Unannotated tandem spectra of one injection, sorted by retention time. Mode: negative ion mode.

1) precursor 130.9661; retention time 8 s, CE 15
54.841	100.0
107.037	57.8

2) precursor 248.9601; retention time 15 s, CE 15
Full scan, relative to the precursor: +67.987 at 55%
63.867	100.0
142.892	64.7

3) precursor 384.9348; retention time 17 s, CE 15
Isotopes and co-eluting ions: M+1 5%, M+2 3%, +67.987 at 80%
112.987	100.0
207.856	49.4
142.899	38.8
205.856	32.9
180.924	30.6
206.849	28.2
113.954	23.5
173.988	23.5
86.975	22.4
314.001	22.4
168.867	18.8
227.885	18.8
225.872	17.7
244.878	17.7
146.996	16.5
187.878	16.5

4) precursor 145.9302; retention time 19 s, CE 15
108.100	100.0

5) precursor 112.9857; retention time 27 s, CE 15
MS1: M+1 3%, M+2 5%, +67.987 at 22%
89.351	100.0

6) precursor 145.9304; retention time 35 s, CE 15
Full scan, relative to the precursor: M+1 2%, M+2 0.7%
142.354	100.0

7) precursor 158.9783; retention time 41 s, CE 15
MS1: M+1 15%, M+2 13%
157.901	100.0
158.899	55.9

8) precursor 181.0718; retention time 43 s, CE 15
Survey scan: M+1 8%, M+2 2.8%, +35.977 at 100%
164.038	100.0
79.956	88.2

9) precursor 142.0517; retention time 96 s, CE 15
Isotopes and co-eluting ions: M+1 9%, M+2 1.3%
139.889	100.0

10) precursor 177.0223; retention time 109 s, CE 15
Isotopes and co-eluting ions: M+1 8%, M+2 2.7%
99.999	100.0
164.033	36.4
100.890	35.5
83.013	14.2
137.023	13.3

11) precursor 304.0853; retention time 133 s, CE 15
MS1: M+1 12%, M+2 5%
304.087	100.0
124.008	24.5
260.094	9.7
223.061	8.4
123.044	7.5
129.057	4.9
223.133	4.3
126.002	4.2
179.071	4.0
163.076	3.8
164.044	3.7
79.958	3.6
215.976	3.6
80.962	3.4
151.041	3.1
99.055	3.0
155.062	3.0
125.015	2.9
141.058	2.8
227.067	2.8
193.016	2.8
171.032	2.7
180.071	2.6
180.144	2.4
150.032	2.3
159.029	2.3
165.057	2.3
106.981	2.2

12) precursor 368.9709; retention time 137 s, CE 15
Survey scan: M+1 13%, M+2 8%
134.038	100.0
178.027	79.9
193.051	66.7
172.992	24.2
289.071	19.4
245.082	15.4
133.030	13.2
179.031	12.6
151.040	10.2
135.042	10.2
113.024	10.1
194.055	10.0
85.029	9.0
203.071	8.6
290.077	6.6
109.030	5.7
123.045	5.4
230.997	5.4
195.065	5.4
221.083	5.1
93.034	4.6
205.051	4.4
137.025	3.8
115.004	3.8
95.014	3.7
83.014	3.5
187.040	3.3
108.021	3.1

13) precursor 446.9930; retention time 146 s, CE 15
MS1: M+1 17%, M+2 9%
212.003	100.0
446.999	8.4
213.007	8.2
312.033	7.7
271.155	6.3
214.009	6.1
402.179	5.6
79.955	5.1
271.059	5.1
132.045	5.0
145.061	5.0
116.013	4.9
183.022	4.7
80.964	4.7
222.986	4.5
55.899	4.4
71.014	4.2
288.093	4.1
79.960	3.9
123.008	3.8
190.050	3.8
445.211	3.7
84.930	3.6
149.136	3.6
227.033	3.6
365.086	3.6
86.057	3.5
161.062	3.5

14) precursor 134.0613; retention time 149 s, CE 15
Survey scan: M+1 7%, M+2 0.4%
134.063	100.0
91.161	69.2
81.488	42.6
122.429	38.8

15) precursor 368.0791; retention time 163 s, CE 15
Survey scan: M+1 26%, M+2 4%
290.137	100.0
292.155	82.4
123.043	56.6
193.088	50.9
228.985	50.4
135.081	42.0
195.092	42.0
288.119	40.3
146.960	38.6
172.096	38.6
164.089	37.8
256.053	35.3
178.979	28.6
321.059	28.6
136.038	27.7
148.076	27.7
222.024	27.7
192.041	24.4
335.934	24.4
175.033	23.5
231.060	23.5
172.101	23.4
165.129	22.7
190.090	22.7
149.987	21.9
271.154	21.0
193.082	20.4
240.070	20.2

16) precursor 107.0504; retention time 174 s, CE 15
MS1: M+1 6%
107.050	100.0
62.746	9.4

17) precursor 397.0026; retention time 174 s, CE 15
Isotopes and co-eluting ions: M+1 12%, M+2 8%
187.007	100.0
107.050	33.0
188.010	7.6
189.003	3.7
79.958	3.6
108.054	3.5

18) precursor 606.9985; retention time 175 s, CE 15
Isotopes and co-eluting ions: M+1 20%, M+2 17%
187.007	100.0
397.002	23.9
107.050	11.8
188.011	6.3
398.005	3.3
399.001	3.1
189.003	2.8

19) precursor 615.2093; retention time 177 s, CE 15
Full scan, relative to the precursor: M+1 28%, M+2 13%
187.007	100.0
107.051	10.7
188.010	4.3
189.004	2.6
79.958	2.1

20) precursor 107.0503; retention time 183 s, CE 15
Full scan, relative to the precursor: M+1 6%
107.052	100.0
50.270	24.2

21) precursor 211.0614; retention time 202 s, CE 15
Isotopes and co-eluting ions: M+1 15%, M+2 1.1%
133.051	100.0
137.023	93.9
132.041	62.8
203.941	60.6
156.856	57.6
79.959	54.5
147.044	54.5
65.079	48.5
107.050	45.5
184.046	45.5

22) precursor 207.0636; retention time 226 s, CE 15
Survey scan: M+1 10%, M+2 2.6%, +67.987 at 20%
207.063	100.0
161.058	81.0
99.072	79.3
100.954	55.2
163.045	39.7
129.998	31.7

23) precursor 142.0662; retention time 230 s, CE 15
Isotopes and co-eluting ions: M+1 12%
142.066	100.0

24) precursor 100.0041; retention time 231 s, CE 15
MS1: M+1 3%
99.927	100.0

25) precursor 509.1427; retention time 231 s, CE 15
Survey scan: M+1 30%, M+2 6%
154.946	100.0
383.136	98.3
159.049	75.9
291.062	75.9
158.039	72.4
142.067	70.7
342.000	70.7
337.040	63.8
205.048	62.1
240.963	62.1
341.141	62.1
283.092	58.7
116.052	56.9
348.108	56.9
427.200	56.9
493.093	56.9
396.107	53.5
50.962	51.7
334.166	51.7
311.061	50.0
311.990	50.0
464.315	50.0
266.063	48.3
269.029	48.3
261.124	46.6
71.014	44.8
265.108	43.1
216.923	41.4

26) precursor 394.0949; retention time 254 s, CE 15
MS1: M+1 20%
314.138	100.0
394.093	51.7
315.143	31.0
192.102	26.7
194.115	21.8
194.083	15.5
119.049	14.1
177.128	13.1
351.208	8.4
138.092	7.1
314.755	7.0
349.194	6.9
121.029	6.3
314.787	6.3
113.023	6.3
110.060	6.2
312.126	5.3
193.933	5.0
85.030	4.6
249.142	4.3
240.023	4.1
281.687	4.1
304.202	4.0
96.044	3.8
134.038	3.8
241.089	3.7
323.380	3.7
194.124	3.6

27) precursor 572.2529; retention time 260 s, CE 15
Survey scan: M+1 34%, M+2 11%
572.252	100.0
96.960	7.8
525.234	1.7
450.083	1.3
436.140	1.3
367.137	1.0
165.087	0.9
221.131	0.9
340.901	0.9
209.079	0.8
225.051	0.8
227.070	0.8
450.338	0.8
81.033	0.8
435.133	0.8
456.200	0.8
545.059	0.8
551.628	0.7
568.214	0.7
363.167	0.7
261.111	0.7
296.162	0.6
369.356	0.6
461.551	0.6
192.076	0.6
63.085	0.5
346.158	0.5
218.870	0.5

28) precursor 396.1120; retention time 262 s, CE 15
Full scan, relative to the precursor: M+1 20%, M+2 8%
396.112	100.0
316.155	66.1
168.103	30.8
317.158	27.8
147.045	21.2
148.052	15.7
84.045	10.0
169.104	5.9
79.958	4.8
228.009	4.2
140.072	3.7
150.091	2.8
88.886	2.7
228.074	2.6
169.109	2.3
193.034	2.3
316.853	2.3
209.080	2.2
112.077	2.2
262.024	2.1
113.024	2.0
166.082	2.0
330.141	2.0
98.061	2.0
192.786	1.8
327.089	1.8
101.084	1.8
80.965	1.7

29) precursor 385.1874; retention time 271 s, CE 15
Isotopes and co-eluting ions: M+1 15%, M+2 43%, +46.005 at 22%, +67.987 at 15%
385.185	100.0
179.036	14.0
193.036	13.1
207.101	12.9
113.023	12.3
213.114	12.0
176.033	11.2
211.138	10.9
130.086	10.7
268.075	10.7
161.061	10.4
169.124	9.6
323.959	8.8
166.929	8.2
207.142	8.2
114.028	7.7
162.892	7.7
130.065	7.1
169.075	7.1
85.029	6.8
250.123	6.8
93.037	6.6
221.838	6.6
339.183	6.3
341.199	6.3
231.100	6.0
248.896	6.0
227.864	5.7

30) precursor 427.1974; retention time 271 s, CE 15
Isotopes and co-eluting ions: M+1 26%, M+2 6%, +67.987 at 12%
427.200	100.0
255.157	27.8
137.098	24.3
345.155	22.4
184.133	21.7
410.191	21.7
129.019	21.1
193.158	18.5
226.052	18.5
280.120	17.9
161.028	17.3
253.143	17.3
223.134	15.3
355.929	14.7
144.044	14.1
175.001	14.1
71.014	13.8
255.161	13.6
188.032	13.4
277.940	13.4
216.134	12.8
306.134	12.8
85.029	12.1
185.117	12.1
247.982	12.1
267.104	12.1
215.147	11.5
227.859	10.9

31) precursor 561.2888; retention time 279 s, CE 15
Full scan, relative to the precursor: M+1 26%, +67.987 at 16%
269.150	100.0
145.062	24.4
270.154	16.0
207.150	15.6
127.052	13.6
561.293	11.9
251.140	6.8
561.282	5.0
128.037	4.7
140.108	3.2
242.143	2.9
225.160	2.7
345.153	2.6
271.154	2.6
109.038	2.5

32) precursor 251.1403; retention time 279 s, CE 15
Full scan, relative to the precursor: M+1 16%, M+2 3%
190.022	100.0
127.052	96.0
109.039	88.0
120.993	84.0
165.005	60.0

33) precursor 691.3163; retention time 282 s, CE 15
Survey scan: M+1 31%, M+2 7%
345.155	100.0
346.158	14.9
347.160	2.0

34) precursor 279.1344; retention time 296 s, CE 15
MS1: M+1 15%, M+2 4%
155.053	100.0
157.028	80.4
151.040	64.7
199.057	56.9
168.076	52.9
183.044	51.0
104.013	47.1
153.095	45.1
212.003	45.1
176.081	39.2
201.056	39.2
265.012	35.3
123.044	33.3
197.914	29.4
233.116	29.4
239.063	29.4

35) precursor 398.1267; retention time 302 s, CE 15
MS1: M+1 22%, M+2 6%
318.170	100.0
398.126	31.6
319.173	22.9
148.053	8.6
161.061	6.8
217.087	5.0
234.115	4.8
147.045	4.5
218.092	2.6

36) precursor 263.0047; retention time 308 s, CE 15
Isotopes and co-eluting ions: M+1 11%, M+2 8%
135.045	100.0
136.048	10.1
126.950	9.4
97.066	9.0
135.083	6.9
178.045	6.4
153.127	6.0
148.012	5.8
233.044	5.4
130.086	4.9
263.005	3.4
216.013	3.0
202.048	2.8
127.051	2.6

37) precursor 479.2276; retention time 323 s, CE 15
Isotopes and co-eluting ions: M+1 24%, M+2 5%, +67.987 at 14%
302.074	100.0
411.202	67.6
479.226	62.9
301.073	38.1
346.163	29.4
202.029	28.2
411.212	28.0
201.023	26.8
435.202	24.7
412.205	23.7
120.007	22.2
186.063	20.1
258.049	19.1
134.033	18.6
303.200	18.6
201.018	18.2
113.025	17.5
168.981	17.5
164.013	17.0
217.082	17.0
242.061	17.0
353.665	17.0
216.078	16.5
414.210	16.5
203.025	16.0
242.051	15.0
143.048	15.0
279.052	15.0

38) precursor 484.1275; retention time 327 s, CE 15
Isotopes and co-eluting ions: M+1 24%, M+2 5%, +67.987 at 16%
272.129	100.0
484.134	16.5
273.136	12.8
146.042	4.1
210.990	3.6
266.061	3.5
159.042	2.2
187.042	2.1

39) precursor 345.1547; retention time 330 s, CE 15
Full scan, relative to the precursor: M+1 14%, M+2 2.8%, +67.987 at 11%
345.155	100.0
115.940	97.9
85.028	95.8
266.144	85.4
212.076	75.0
208.021	58.3
227.126	58.3
236.132	54.2
254.106	50.0
137.099	45.8
158.019	39.6
198.990	39.6
89.026	36.8
164.948	33.3
114.026	31.2
213.058	31.2

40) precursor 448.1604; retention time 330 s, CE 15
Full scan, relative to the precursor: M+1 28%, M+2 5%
272.130	100.0
273.132	29.1
159.046	15.5
274.130	8.4
121.029	3.4
145.033	3.3
113.021	3.3
222.123	2.9
276.120	2.8
146.039	2.8
191.116	2.6
274.142	2.5
131.036	2.4
408.155	2.1
303.072	2.0

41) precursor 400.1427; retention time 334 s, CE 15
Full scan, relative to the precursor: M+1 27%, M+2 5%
400.144	100.0
124.008	31.2
222.043	9.5
382.128	5.6
79.957	5.2
383.134	4.7
124.003	4.1
178.020	3.6
223.973	3.6
223.046	3.4
220.068	3.0
55.019	2.9
365.196	2.8
177.089	2.8
80.958	2.6
227.927	2.5
214.233	2.3
127.039	2.2
243.884	2.2
159.064	2.1
363.814	2.0
179.141	1.8
320.672	1.8
198.059	1.7
136.934	1.7
269.848	1.7
310.969	1.7
224.130	1.5

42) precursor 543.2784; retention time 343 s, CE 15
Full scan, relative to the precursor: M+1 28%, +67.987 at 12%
543.279	100.0
461.141	2.1
525.268	1.9
425.252	0.9
85.029	0.9
366.192	0.9
113.025	0.8
526.270	0.7
75.009	0.6
241.798	0.6
337.236	0.6
412.844	0.6
426.259	0.5

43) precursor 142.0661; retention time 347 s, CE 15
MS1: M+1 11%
142.067	100.0
76.451	43.6
112.565	34.5

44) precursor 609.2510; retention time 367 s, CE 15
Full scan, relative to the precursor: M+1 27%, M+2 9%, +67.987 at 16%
372.086	100.0
387.102	85.7
534.303	75.8
541.262	69.7
95.016	55.6
527.247	51.5
475.158	50.5
389.099	41.4
563.239	38.4
193.034	37.4
99.013	35.4
373.087	35.4
476.163	35.4
332.117	34.4
564.135	33.3
271.045	32.3
387.111	29.5
566.204	29.3
261.998	26.3
543.062	26.3
432.212	25.2
274.894	24.2
185.102	23.2
513.271	23.2
203.104	22.2
217.968	22.2
436.234	22.2
477.177	22.2

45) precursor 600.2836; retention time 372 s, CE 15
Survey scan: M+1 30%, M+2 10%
600.283	100.0
96.960	8.4
464.295	1.0

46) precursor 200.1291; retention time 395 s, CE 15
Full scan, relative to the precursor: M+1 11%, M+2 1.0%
158.118	100.0
131.048	60.0
123.044	38.5
116.073	33.8
101.005	30.8
156.139	30.8

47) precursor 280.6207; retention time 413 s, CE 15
96.960	100.0
106.981	40.1
124.007	29.4
93.972	14.6
135.083	10.5
193.157	8.9
129.033	8.6
209.096	8.6
224.074	8.6
109.030	7.8
159.081	7.8
260.095	5.9
227.033	5.7
250.316	5.7
188.045	5.4
200.847	5.1
263.147	5.1
264.160	5.1
65.052	4.8
145.067	4.8
247.094	4.8
199.078	4.6
218.815	4.3
247.065	4.3
99.010	4.2
79.955	4.0
98.956	4.0
268.934	4.0

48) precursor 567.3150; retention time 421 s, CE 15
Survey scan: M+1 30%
567.313	100.0
501.306	18.4
511.293	18.0
277.020	16.4
391.283	15.1
499.282	14.9
392.244	14.6
243.880	14.6
524.287	13.7
367.160	13.4
465.546	12.2
505.315	12.2
114.119	11.6
272.127	10.7
523.195	10.7
391.276	10.5
475.203	10.4
189.974	10.1
512.309	9.2
285.208	9.2
113.021	8.9
502.251	8.9
503.325	8.9
511.257	8.9
95.051	8.3
223.029	8.3
381.284	8.3
398.827	8.3

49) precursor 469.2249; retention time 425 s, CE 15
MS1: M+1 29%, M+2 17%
469.226	100.0
96.960	33.5
351.163	4.8
293.174	4.0
295.190	3.5
332.178	3.4
113.025	3.1
290.108	3.1
294.181	3.0
408.754	2.5
403.235	2.5
330.364	2.3
85.029	2.1
390.266	2.1
425.928	2.0
451.112	1.7
425.217	1.6
460.718	1.6
465.399	1.6
164.049	1.6
257.135	1.6
146.082	1.6
358.040	1.6
309.124	1.5
141.129	1.5
227.082	1.5
357.903	1.5
373.277	1.5

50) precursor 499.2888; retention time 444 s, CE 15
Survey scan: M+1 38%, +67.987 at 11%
499.287	100.0
113.026	18.2
471.049	14.3
57.033	12.5
275.163	12.2
234.833	11.6
139.050	11.0
436.809	11.0
451.265	11.0
482.280	11.0
191.919	10.7
124.008	10.4
455.258	9.6
239.022	9.3
86.939	9.0
79.956	8.7
433.280	8.5
349.851	8.4
432.273	8.2
251.130	8.1
96.960	7.8
416.178	7.8
439.271	7.8
161.009	7.7
114.950	7.5
211.020	7.5
205.126	7.2
260.166	6.9

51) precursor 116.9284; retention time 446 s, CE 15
116.928	100.0
99.925	89.7
51.790	41.0
108.150	35.9

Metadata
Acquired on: Waters SYNAPT G2-S
